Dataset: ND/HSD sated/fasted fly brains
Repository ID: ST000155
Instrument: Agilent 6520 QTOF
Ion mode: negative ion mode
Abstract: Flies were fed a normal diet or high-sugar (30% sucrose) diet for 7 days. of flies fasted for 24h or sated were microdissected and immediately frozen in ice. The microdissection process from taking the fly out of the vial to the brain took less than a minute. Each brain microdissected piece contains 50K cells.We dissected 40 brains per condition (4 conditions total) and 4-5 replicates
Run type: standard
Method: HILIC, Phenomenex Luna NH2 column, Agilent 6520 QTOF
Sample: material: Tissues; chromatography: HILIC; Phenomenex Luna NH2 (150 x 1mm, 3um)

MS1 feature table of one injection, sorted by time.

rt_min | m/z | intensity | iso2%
20.37 | 176.930 | 8.8e2 | -
20.37 | 983.997 | 8.1e2 | -
20.37 | 594.776 | 7.4e2 | -
20.37 | 155.061 | 6.6e2 | -
20.37 | 579.995 | 6.3e2 | -
20.38 | 347.057 | 7.1e2 | -
20.38 | 208.070 | 6.4e2 | -
20.40 | 380.905 | 1.0e3 | -
20.40 | 457.834 | 7.9e2 | -
20.40 | 167.026 | 7.8e2 | -
20.40 | 458.835 | 7.2e2 | -
20.40 | 432.831 | 6.7e2 | -
20.42 | 208.936 | 1.0e3 | -
20.42 | 968.000 | 9.3e2 | -
20.42 | 173.077 | 9.2e2 | -
20.42 | 364.978 | 7.9e2 | -
20.42 | 656.797 | 7.8e2 | -
20.43 | 270.880 | 1.6e3 | -
20.43 | 286.912 | 1.2e3 | -
20.43 | 214.915 | 1.0e3 | -
20.45 | 294.889 | 1.7e3 | -
20.45 | 210.919 | 1.4e3 | -
20.45 | 415.875 | 6.5e2 | -
20.45 | 177.037 | 6.4e2 | -
20.47 | 326.960 | 9.7e2 | -
20.47 | 501.834 | 6.7e2 | -
20.47 | 435.090 | 6.6e2 | -
20.47 | 682.794 | 6.3e2 | -
20.47 | 152.931 | 6.1e2 | -
20.48 | 441.874 | 6.8e2 | -
20.50 | 406.016 | 8.7e2 | -
20.52 | 435.085 | 7.9e2 | -
20.53 | 558.059 | 1.6e3 | -
20.53 | 655.947 | 1.5e3 | -
20.53 | 577.822 | 7.4e2 | -
20.53 | 408.875 | 6.8e2 | -
20.55 | 597.982 | 1.6e3 | -
20.55 | 751.935 | 1.1e3 | -
20.55 | 326.964 | 8.1e2 | -
20.55 | 499.986 | 6.4e2 | -
20.57 | 384.967 | 1.5e3 | -
20.57 | 525.989 | 1.1e3 | -
20.57 | 477.982 | 9.3e2 | -
20.57 | 482.005 | 9.1e2 | -
20.57 | 306.992 | 6.8e2 | -
20.58 | 133.014 | 1.1e3 | -
20.58 | 319.043 | 9.6e2 | -
20.58 | 150.980 | 9.3e2 | -
20.58 | 123.036 | 9.2e2 | -
20.58 | 465.026 | 8.5e2 | -
20.58 | 414.974 | 7.6e2 | -
20.58 | 555.957 | 7.5e2 | -
20.58 | 141.017 | 6.4e2 | -
20.58 | 592.066 | 6.2e2 | -
20.60 | 558.064 | 1.7e3 | -
20.60 | 764.062 | 1.0e3 | -
20.60 | 681.944 | 8.7e2 | -
20.60 | 460.022 | 7.4e2 | -
20.60 | 253.019 | 6.9e2 | -
20.60 | 759.928 | 6.9e2 | -
20.62 | 543.004 | 1.3e3 | -
20.62 | 956.974 | 1.1e3 | -
20.62 | 675.958 | 1.0e3 | -
20.62 | 248.977 | 8.2e2 | -
20.62 | 654.141 | 7.8e2 | -
20.62 | 1088.165 | 7.2e2 | -
20.62 | 733.093 | 6.5e2 | -
20.62 | 171.010 | 6.3e2 | -
20.62 | 254.959 | 6.2e2 | -
20.63 | 613.992 | 1.4e3 | -
20.63 | 176.045 | 8.1e2 | -
20.63 | 620.982 | 7.6e2 | -
20.63 | 605.983 | 7.1e2 | -
20.65 | 211.000 | 1.3e3 | -
20.65 | 402.007 | 1.3e3 | -
20.65 | 365.058 | 1.1e3 | -
20.65 | 406.013 | 9.9e2 | -
20.65 | 282.085 | 9.1e2 | -
20.65 | 769.070 | 8.5e2 | -
20.65 | 602.973 | 7.5e2 | -
20.65 | 752.941 | 6.6e2 | -
20.67 | 674.959 | 1.5e3 | -
20.67 | 198.954 | 7.5e2 | -
20.67 | 707.939 | 6.6e2 | -
20.67 | 769.947 | 6.1e2 | -
20.68 | 137.936 | 7.3e2 | -
20.70 | 326.962 | 7.8e2 | -
20.72 | 691.973 | 1.6e3 | -
20.72 | 150.936 | 8.3e2 | -
20.72 | 171.006 | 8.3e2 | -
20.72 | 283.265 | 7.7e2 | -
20.72 | 657.952 | 6.4e2 | -
20.73 | 167.025 | 9.7e2 | -
20.73 | 311.901 | 8.3e2 | -
20.75 | 270.884 | 1.3e3 | -
20.75 | 430.837 | 1.1e3 | -
20.75 | 133.014 | 6.3e2 | -
20.77 | 255.233 | 9.0e2 | -
20.77 | 580.817 | 8.6e2 | -
20.77 | 416.867 | 8.5e2 | -
20.77 | 415.872 | 6.5e2 | -
20.77 | 353.859 | 6.4e2 | -
20.78 | 192.904 | 1.5e3 | -
20.78 | 311.906 | 8.4e2 | -
20.78 | 371.867 | 7.1e2 | -
20.78 | 171.140 | 6.4e2 | -
20.80 | 186.980 | 1.1e3 | -
20.82 | 208.936 | 1.9e3 | -
20.82 | 214.915 | 1.3e3 | -
20.82 | 260.920 | 9.8e2 | -
20.82 | 416.873 | 9.0e2 | -
20.82 | 98.953 | 8.7e2 | -
20.82 | 306.078 | 7.3e2 | -
20.82 | 233.044 | 6.9e2 | -
20.83 | 138.937 | 9.7e2 | -
20.83 | 414.972 | 6.7e2 | -
20.85 | 552.820 | 1.5e3 | -
20.85 | 520.847 | 7.4e2 | -
20.85 | 198.956 | 6.1e2 | -
20.87 | 318.887 | 1.2e3 | -
20.87 | 554.822 | 7.2e2 | -
20.87 | 494.942 | 6.8e2 | -
20.88 | 439.876 | 1.1e3 | -
20.88 | 176.931 | 8.9e2 | -
20.88 | 432.828 | 8.2e2 | -
20.88 | 212.917 | 6.4e2 | -
20.88 | 253.021 | 6.3e2 | -
20.90 | 165.136 | 1.3e3 | -
20.90 | 577.819 | 1.1e3 | -
20.90 | 208.069 | 7.8e2 | -
20.90 | 339.899 | 6.7e2 | -
20.92 | 430.834 | 1.3e3 | -
20.92 | 176.043 | 1.0e3 | -
20.93 | 196.908 | 9.7e2 | -
20.93 | 255.235 | 9.4e2 | -
20.95 | 372.862 | 1.3e3 | -
20.95 | 259.922 | 1.2e3 | -
20.95 | 580.812 | 8.9e2 | -
20.95 | 734.766 | 7.7e2 | -
20.95 | 168.962 | 7.3e2 | -
20.95 | 248.974 | 6.2e2 | -
20.97 | 458.828 | 1.1e3 | -
20.97 | 595.780 | 7.0e2 | -
20.97 | 682.792 | 6.3e2 | -
20.97 | 442.872 | 6.1e2 | -
20.98 | 132.936 | 1.8e3 | -
20.98 | 257.925 | 1.6e3 | -
20.98 | 270.940 | 7.5e2 | -
20.98 | 353.856 | 6.9e2 | -
21.00 | 157.124 | 1.4e3 | -
21.00 | 272.882 | 1.2e3 | -
21.00 | 956.980 | 9.4e2 | -
21.02 | 270.880 | 1.6e3 | -
21.02 | 186.975 | 1.1e3 | -
21.02 | 358.879 | 8.2e2 | -
21.02 | 553.816 | 7.8e2 | -
21.02 | 637.789 | 6.4e2 | -
21.05 | 441.873 | 9.6e2 | -
21.05 | 330.901 | 9.5e2 | -
21.05 | 252.927 | 9.3e2 | -
21.05 | 176.928 | 9.1e2 | -
21.07 | 198.953 | 6.2e2 | -
21.08 | 457.831 | 1.4e3 | -
21.08 | 594.776 | 1.3e3 | -
21.08 | 517.853 | 1.2e3 | -
21.08 | 656.791 | 1.1e3 | -
21.08 | 354.854 | 9.3e2 | -
21.08 | 314.893 | 7.0e2 | -
21.10 | 533.812 | 1.1e3 | -
21.10 | 380.905 | 1.1e3 | -
21.10 | 554.809 | 7.0e2 | -
21.10 | 432.833 | 6.7e2 | -
21.10 | 171.007 | 6.5e2 | -
21.12 | 143.108 | 6.7e2 | -
21.12 | 254.954 | 6.4e2 | -
21.13 | 536.807 | 1.8e3 | -
21.13 | 325.012 | 1.6e3 | -
21.13 | 364.890 | 9.6e2 | -
21.13 | 520.854 | 9.5e2 | -
21.13 | 490.802 | 9.1e2 | -
21.13 | 413.876 | 8.8e2 | -
21.13 | 330.910 | 8.5e2 | -
21.13 | 390.871 | 7.5e2 | -
21.15 | 477.840 | 1.1e3 | -
21.15 | 612.786 | 8.4e2 | -
21.15 | 595.792 | 7.3e2 | -
21.15 | 174.057 | 6.7e2 | -
21.17 | 455.836 | 8.4e2 | -
21.17 | 657.792 | 8.2e2 | -
21.17 | 682.790 | 7.3e2 | -
21.18 | 252.923 | 1.2e3 | -
21.18 | 415.875 | 1.1e3 | -
21.18 | 374.852 | 6.8e2 | -
21.18 | 560.799 | 6.5e2 | -
21.18 | 399.863 | 6.4e2 | -
21.20 | 638.783 | 1.1e3 | -
21.20 | 760.768 | 8.1e2 | -
21.20 | 639.781 | 7.8e2 | -
21.22 | 500.839 | 1.3e3 | -
21.22 | 318.892 | 9.9e2 | -
21.22 | 519.849 | 9.9e2 | -
21.22 | 196.904 | 8.4e2 | -
21.22 | 596.821 | 7.5e2 | -
21.22 | 356.992 | 6.7e2 | -
21.23 | 440.021 | 1.5e3 | -
21.23 | 580.819 | 1.1e3 | -
21.23 | 416.952 | 8.2e2 | -
21.23 | 249.023 | 8.0e2 | -
21.25 | 395.949 | 1.6e3 | -
21.25 | 198.956 | 8.0e2 | -
21.27 | 374.973 | 1.3e3 | -
21.27 | 301.012 | 1.2e3 | -
21.27 | 515.939 | 1.2e3 | -
21.27 | 137.022 | 7.0e2 | -
21.27 | 455.832 | 6.3e2 | -
21.28 | 517.933 | 1.7e3 | -
21.28 | 341.974 | 1.6e3 | -
21.28 | 478.949 | 8.6e2 | -
21.28 | 646.899 | 7.8e2 | -
21.28 | 452.958 | 7.0e2 | -
21.30 | 573.024 | 1.7e3 | -
21.30 | 412.958 | 1.5e3 | -
21.30 | 618.989 | 1.5e3 | -
21.30 | 432.972 | 1.4e3 | -
21.30 | 402.940 | 1.3e3 | -
21.30 | 248.965 | 1.2e3 | -
21.30 | 576.901 | 1.1e3 | -
21.30 | 518.926 | 1.1e3 | -
21.30 | 634.950 | 1.0e3 | -
21.30 | 568.915 | 9.8e2 | -
21.30 | 186.976 | 9.2e2 | -
21.30 | 278.990 | 8.1e2 | -
21.30 | 628.888 | 7.5e2 | -
21.30 | 595.911 | 7.3e2 | -
21.30 | 807.984 | 6.8e2 | -
21.32 | 612.923 | 1.7e3 | -
21.32 | 573.019 | 1.6e3 | -
21.32 | 588.987 | 1.5e3 | -
21.32 | 543.929 | 1.4e3 | -
21.32 | 490.935 | 1.2e3 | -
21.32 | 334.966 | 1.2e3 | -
21.32 | 311.902 | 9.9e2 | -
21.32 | 78.960 | 9.2e2 | -
21.32 | 436.911 | 8.0e2 | -
21.33 | 619.911 | 1.6e3 | -
21.33 | 312.895 | 1.6e3 | -
21.33 | 588.993 | 1.5e3 | -
21.33 | 358.924 | 1.3e3 | -
21.33 | 282.999 | 1.1e3 | -
21.33 | 259.020 | 9.1e2 | -
21.33 | 567.101 | 8.7e2 | -
21.33 | 317.130 | 7.7e2 | -
21.33 | 510.944 | 7.4e2 | -
21.33 | 422.951 | 6.4e2 | -
21.35 | 376.940 | 1.6e3 | -
21.35 | 353.997 | 1.6e3 | -
21.35 | 96.970 | 1.4e3 | -
21.35 | 698.883 | 1.1e3 | -
21.35 | 390.948 | 1.0e3 | -
21.35 | 259.919 | 1.0e3 | -
21.35 | 218.978 | 9.6e2 | -
21.35 | 270.958 | 8.9e2 | -
21.35 | 656.789 | 8.4e2 | -
21.35 | 672.887 | 8.0e2 | -
21.35 | 415.872 | 7.7e2 | -
21.35 | 231.972 | 6.6e2 | -
21.35 | 636.873 | 6.2e2 | -
21.37 | 586.925 | 1.8e3 | -
21.37 | 594.912 | 1.8e3 | -
21.37 | 465.956 | 1.3e3 | -
21.37 | 132.937 | 1.3e3 | -
21.37 | 348.941 | 9.7e2 | -
21.37 | 138.980 | 9.4e2 | -
21.37 | 353.861 | 8.3e2 | -
21.37 | 272.885 | 8.3e2 | -
21.37 | 292.088 | 7.8e2 | -
21.37 | 724.874 | 6.9e2 | -
21.37 | 441.877 | 6.9e2 | -
21.37 | 98.954 | 6.3e2 | -
21.37 | 700.801 | 6.2e2 | -
21.38 | 400.973 | 1.3e3 | -
21.38 | 260.920 | 1.0e3 | -
21.38 | 214.912 | 9.2e2 | -
21.38 | 255.232 | 8.3e2 | -
21.38 | 240.958 | 8.0e2 | -
21.38 | 468.928 | 7.7e2 | -
21.38 | 473.918 | 7.6e2 | -
21.38 | 198.951 | 7.5e2 | -
21.38 | 134.972 | 6.7e2 | -
21.38 | 179.986 | 6.4e2 | -
21.38 | 272.878 | 6.2e2 | -
21.40 | 333.021 | 1.2e3 | -
21.40 | 380.909 | 1.0e3 | -
21.40 | 286.911 | 7.5e2 | -
21.40 | 638.789 | 7.5e2 | -
21.40 | 326.961 | 6.6e2 | -
21.40 | 452.953 | 6.5e2 | -
21.42 | 199.002 | 1.6e3 | -
21.42 | 439.877 | 9.8e2 | -
21.42 | 329.029 | 7.2e2 | -
21.45 | 138.938 | 8.7e2 | -
21.45 | 968.002 | 7.4e2 | -
21.47 | 528.926 | 1.1e3 | -
21.47 | 449.950 | 9.1e2 | -
21.47 | 174.055 | 7.1e2 | -
21.48 | 452.946 | 7.0e2 | -
21.50 | 1018.089 | 1.0e3 | -
21.50 | 254.952 | 6.6e2 | -
21.53 | 259.920 | 9.1e2 | -
21.53 | 553.927 | 7.8e2 | -
21.55 | 241.979 | 1.7e3 | -
21.55 | 494.955 | 1.6e3 | -
21.55 | 842.027 | 9.5e2 | -
21.55 | 540.050 | 8.4e2 | -
21.55 | 339.491 | 8.3e2 | -
21.57 | 348.496 | 1.4e3 | -
21.57 | 290.969 | 1.2e3 | -
21.57 | 898.023 | 1.1e3 | -
21.57 | 176.043 | 7.3e2 | -
21.57 | 953.989 | 6.8e2 | -
21.57 | 804.030 | 6.1e2 | -
21.58 | 554.921 | 1.4e3 | -
21.58 | 270.880 | 1.2e3 | -
21.58 | 493.958 | 7.8e2 | -
21.58 | 150.934 | 7.8e2 | -
21.58 | 176.047 | 7.4e2 | -
21.60 | 502.929 | 1.7e3 | -
21.60 | 211.000 | 1.1e3 | -
21.60 | 846.046 | 8.5e2 | -
21.60 | 924.014 | 8.3e2 | -
21.60 | 822.041 | 8.2e2 | -
21.60 | 198.955 | 7.4e2 | -
21.60 | 118.023 | 6.6e2 | -
21.60 | 746.068 | 6.2e2 | -
21.62 | 425.091 | 1.1e3 | -
21.62 | 73.031 | 1.0e3 | -
21.62 | 295.149 | 9.0e2 | -
21.62 | 406.946 | 8.8e2 | -
21.62 | 695.933 | 7.7e2 | -
21.62 | 906.007 | 6.1e2 | -
21.63 | 761.047 | 1.9e3 | -
21.63 | 540.056 | 1.0e3 | -
21.65 | 290.965 | 1.2e3 | -
21.65 | 309.665 | 1.1e3 | -
21.65 | 485.960 | 6.6e2 | -
21.65 | 477.943 | 6.6e2 | -
21.65 | 972.059 | 6.5e2 | -
21.65 | 176.981 | 6.2e2 | -
21.67 | 272.956 | 1.6e3 | -
21.67 | 663.984 | 1.5e3 | -
21.67 | 828.027 | 1.0e3 | -
21.67 | 67.021 | 6.2e2 | -
21.68 | 393.038 | 1.8e3 | -
21.68 | 199.005 | 1.0e3 | -
21.68 | 697.997 | 9.7e2 | -
21.68 | 857.997 | 6.6e2 | -
21.70 | 451.948 | 8.4e2 | -
21.70 | 112.012 | 6.7e2 | -
21.70 | 143.109 | 6.2e2 | -
21.72 | 234.921 | 1.2e3 | -
21.72 | 956.979 | 9.8e2 | -
21.72 | 983.995 | 9.7e2 | -
21.72 | 130.023 | 6.6e2 | -
21.73 | 968.008 | 8.5e2 | -
21.73 | 691.984 | 8.2e2 | -
21.75 | 294.892 | 1.2e3 | -
21.75 | 158.927 | 6.8e2 | -
21.77 | 950.040 | 1.4e3 | -
21.77 | 397.052 | 1.3e3 | -
21.77 | 370.533 | 1.1e3 | -
21.78 | 417.098 | 7.9e2 | -
21.80 | 300.017 | 1.6e3 | -
21.80 | 379.990 | 1.5e3 | -
21.80 | 1030.017 | 9.8e2 | -
21.80 | 540.951 | 8.2e2 | -
21.80 | 383.036 | 7.2e2 | -
21.80 | 196.036 | 6.7e2 | -
21.82 | 384.006 | 9.4e2 | -
21.82 | 214.912 | 8.3e2 | -
21.82 | 388.926 | 8.2e2 | -
21.83 | 392.956 | 1.7e3 | -
21.83 | 194.937 | 1.6e3 | -
21.83 | 442.867 | 1.5e3 | -
21.83 | 270.948 | 1.4e3 | -
21.83 | 530.879 | 1.2e3 | -
21.83 | 462.974 | 1.1e3 | -
21.83 | 461.008 | 1.0e3 | -
21.83 | 520.848 | 9.7e2 | -
21.83 | 362.920 | 8.4e2 | -
21.83 | 455.960 | 6.8e2 | -
21.83 | 312.977 | 6.8e2 | -
21.85 | 456.963 | 1.8e3 | -
21.85 | 408.932 | 1.7e3 | -
21.85 | 548.888 | 1.3e3 | -
21.85 | 289.960 | 1.2e3 | -
21.85 | 452.907 | 1.2e3 | -
21.85 | 382.897 | 1.1e3 | -
21.85 | 460.872 | 1.0e3 | -
21.85 | 626.866 | 1.0e3 | -
21.85 | 521.891 | 9.9e2 | -
